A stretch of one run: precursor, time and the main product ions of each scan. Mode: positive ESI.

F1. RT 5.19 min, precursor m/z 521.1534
- 123.0672 (20);
- 213.0032 (9);
- 215.9917 (6);
- 231.0146 (47);
- 291.1462 (100);
- 521.1516 (60)

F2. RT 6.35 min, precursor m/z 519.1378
- 181.0866 (13);
- 315.0375 (17);
- 425.1281 (9);
- 439.1398 (5);
- 453.1244 (38);
- 501.1269 (11);
- 519.1358 (100)

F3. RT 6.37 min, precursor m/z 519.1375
- 181.0866 (11);
- 232.0978 (5);
- 303.0376 (6);
- 315.0375 (20);
- 318.0261 (9);
- 425.1289 (9);
- 438.1381 (5);
- 453.1237 (42);
- 501.1265 (10);
- 519.1364 (100)

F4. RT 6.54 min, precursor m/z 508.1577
- 123.0667 (13);
- 181.0329 (8);
- 182.0370 (5);
- 215.0207 (7);
- 217.0158 (6);
- 261.0988 (5);
- 276.1193 (4);
- 291.1462 (100);
- 506.1500 (13)

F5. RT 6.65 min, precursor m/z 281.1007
- 120.0811 (4);
- 279.1564 (11);
- 281.1002 (100)

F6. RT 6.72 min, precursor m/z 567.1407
- 123.0673 (5);
- 181.0864 (5);
- 243.9686 (41);
- 258.9929 (6);
- 261.9795 (7);
- 277.0029 (59);
- 291.1457 (100);
- 565.1232 (22);
- 567.1378 (57)

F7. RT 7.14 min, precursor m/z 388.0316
- 327.0019 (21);
- 342.0254 (82);
- 373.0078 (13);
- 388.0299 (100)

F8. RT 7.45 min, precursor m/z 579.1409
- 181.0863 (45);
- 232.0971 (10);
- 298.0149 (7);
- 325.1976 (2);
- 347.0091 (15);
- 361.0261 (25);
- 515.0916 (10);
- 531.0843 (13);
- 547.1144 (20);
- 579.1393 (100)

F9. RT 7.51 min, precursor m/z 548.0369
- 134.0274 (13);
- 181.0861 (9);
- 199.0247 (28);
- 211.9960 (11);
- 227.0199 (25);
- 245.9840 (10);
- 261.0074 (43);
- 291.1455 (100);
- 363.0413 (10);
- 474.1385 (10)

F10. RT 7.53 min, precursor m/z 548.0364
- 88.0211 (10);
- 134.0271 (24);
- 199.0249 (29);
- 211.9966 (11);
- 215.0197 (10);
- 227.0197 (26);
- 261.0074 (43);
- 291.1456 (100);
- 363.0409 (12);
- 474.1372 (12)

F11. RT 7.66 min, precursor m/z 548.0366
- 88.0213 (50);
- 134.0272 (100);
- 215.0203 (49);
- 319.0103 (8);
- 332.0175 (10);
- 363.9897 (27);
- 367.0135 (18);
- 379.0135 (18);
- 500.0326 (8);
- 548.0358 (9)

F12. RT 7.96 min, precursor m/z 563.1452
- 181.0863 (100);
- 232.0973 (17);
- 300.0295 (17);
- 332.9944 (5);
- 363.0409 (87);
- 531.1196 (12);
- 563.1448 (88)

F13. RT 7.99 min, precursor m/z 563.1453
- 181.0864 (100);
- 182.0898 (10);
- 232.0975 (19);
- 300.0299 (17);
- 332.9938 (5);
- 363.0409 (99);
- 364.0436 (17);
- 531.1204 (13);
- 563.1453 (99)

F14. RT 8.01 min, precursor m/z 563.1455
- 181.0863 (98);
- 182.0898 (8);
- 232.0973 (18);
- 300.0297 (18);
- 332.9943 (5);
- 348.0172 (4);
- 363.0406 (100);
- 364.0436 (18);
- 531.1195 (13);
- 563.1446 (97)

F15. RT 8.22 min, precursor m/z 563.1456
- 181.0862 (100);
- 232.0972 (16);
- 300.0301 (15);
- 332.9934 (5);
- 363.0403 (83);
- 531.1188 (10);
- 563.1439 (80)

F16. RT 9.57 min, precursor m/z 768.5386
- 376.2596 (37);
- 393.2856 (13);
- 395.2336 (4);
- 398.2414 (100)

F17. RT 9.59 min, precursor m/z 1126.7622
- 376.2599 (100);
- 377.2632 (22);
- 751.5110 (21)

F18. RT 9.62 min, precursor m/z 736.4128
- 70.0282 (14);
- 128.0706 (19);
- 130.0862 (31);
- 139.0505 (100);
- 147.1132 (55);
- 197.0927 (4);
- 216.1349 (10);
- 362.2692 (5);
- 734.3960 (31);
- 736.4114 (80)

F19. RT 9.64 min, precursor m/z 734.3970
- 70.0280 (19);
- 82.0647 (10);
- 84.0803 (5);
- 128.0708 (55);
- 139.0500 (100);
- 145.0974 (53);
- 147.1131 (16);
- 197.0919 (15);
- 261.1826 (18);
- 734.3951 (96)

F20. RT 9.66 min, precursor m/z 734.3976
- 70.0279 (18);
- 82.0645 (10);
- 128.0703 (60);
- 139.0503 (100);
- 145.0974 (55);
- 147.1118 (7);
- 197.0924 (19);
- 261.1828 (23);
- 266.1144 (6);
- 734.3956 (100)

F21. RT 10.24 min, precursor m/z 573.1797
- 91.0537 (28);
- 119.0853 (100);
- 377.0538 (14);
- 573.1780 (34)

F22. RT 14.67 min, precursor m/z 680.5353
- 115.0863 (5);
- 231.1433 (8);
- 350.2582 (45);
- 353.2661 (100);
- 515.3960 (20)

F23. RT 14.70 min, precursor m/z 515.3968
- 95.0856 (6);
- 112.0277 (29);
- 131.0014 (15);
- 231.1430 (45);
- 295.1942 (20);
- 313.2059 (15);
- 331.2154 (9);
- 350.2575 (100);
- 387.2420 (21);
- 515.3946 (37)

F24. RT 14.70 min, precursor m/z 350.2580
- 95.0851 (12);
- 112.0278 (25);
- 131.0016 (88);
- 231.1433 (16);
- 295.1954 (55);
- 313.2056 (42);
- 331.2164 (28);
- 350.2583 (100)

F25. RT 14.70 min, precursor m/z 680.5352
- 231.1429 (8);
- 350.2580 (53);
- 353.2661 (100);
- 354.2696 (15);
- 515.3958 (20)

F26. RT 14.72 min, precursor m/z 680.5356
- 231.1431 (10);
- 350.2581 (59);
- 353.2662 (100);
- 515.3958 (23)

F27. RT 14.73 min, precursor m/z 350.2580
- 95.0848 (11);
- 112.0278 (37);
- 131.0013 (79);
- 295.1942 (57);
- 313.2048 (42);
- 350.2576 (100)

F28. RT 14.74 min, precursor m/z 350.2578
- 95.0848 (13);
- 112.0275 (45);
- 131.0010 (100);
- 295.1944 (66);
- 313.2060 (52);
- 331.2163 (34);
- 350.2571 (100)

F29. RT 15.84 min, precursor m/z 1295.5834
- 637.3053 (7);
- 659.2876 (100);
- 660.2910 (33);
- 977.9366 (15);
- 1293.5923 (8);
- 1295.5851 (50)

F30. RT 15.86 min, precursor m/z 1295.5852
- 637.3058 (7);
- 659.2875 (100);
- 660.2903 (35);
- 977.9374 (24);
- 1295.5854 (51)

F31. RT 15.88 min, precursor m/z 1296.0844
- 637.3120 (4);
- 659.2872 (100);
- 660.2902 (32);
- 977.9374 (26)

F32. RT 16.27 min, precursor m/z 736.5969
- 378.2897 (33);
- 381.2979 (100);
- 557.4407 (18)

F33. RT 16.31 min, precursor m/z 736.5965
- 378.2900 (31);
- 381.2977 (100);
- 557.4427 (14)

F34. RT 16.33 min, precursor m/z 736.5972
- 378.2896 (34);
- 381.2974 (100);
- 557.4416 (15)

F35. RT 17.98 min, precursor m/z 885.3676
- 91.0537 (17);
- 119.0852 (100);
- 377.0552 (9);
- 649.2095 (5);
- 689.2409 (7);
- 767.2869 (5);
- 807.3210 (5);
- 885.3651 (60)

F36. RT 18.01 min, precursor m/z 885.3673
- 91.0538 (18);
- 119.0852 (100);
- 377.0553 (8);
- 495.1339 (5);
- 649.2095 (6);
- 689.2409 (7);
- 767.2869 (5);
- 807.3212 (4);
- 885.3659 (56)

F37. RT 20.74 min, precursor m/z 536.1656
- 73.0460 (36);
- 147.0659 (54);
- 149.0452 (47);
- 221.0844 (13);
- 281.0517 (100);
- 299.0622 (79);
- 326.9672 (16);
- 503.1072 (29);
- 519.1376 (20);
- 536.1639 (16)

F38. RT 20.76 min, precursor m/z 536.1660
- 73.0460 (33);
- 147.0654 (50);
- 149.0446 (41);
- 221.0851 (14);
- 281.0510 (100);
- 299.0612 (75);
- 326.9651 (16);
- 503.1071 (30);
- 519.1362 (16);
- 536.1639 (15)

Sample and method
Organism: Burkholderia cenocepacia
Instrument: impact II
This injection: strain: J2315; medium: SCFM2; extract: C18 solid-phase extraction; time: 24 h; dose: 30 uM
Study: Burkholderia trimethoprim SCFM2vsLB
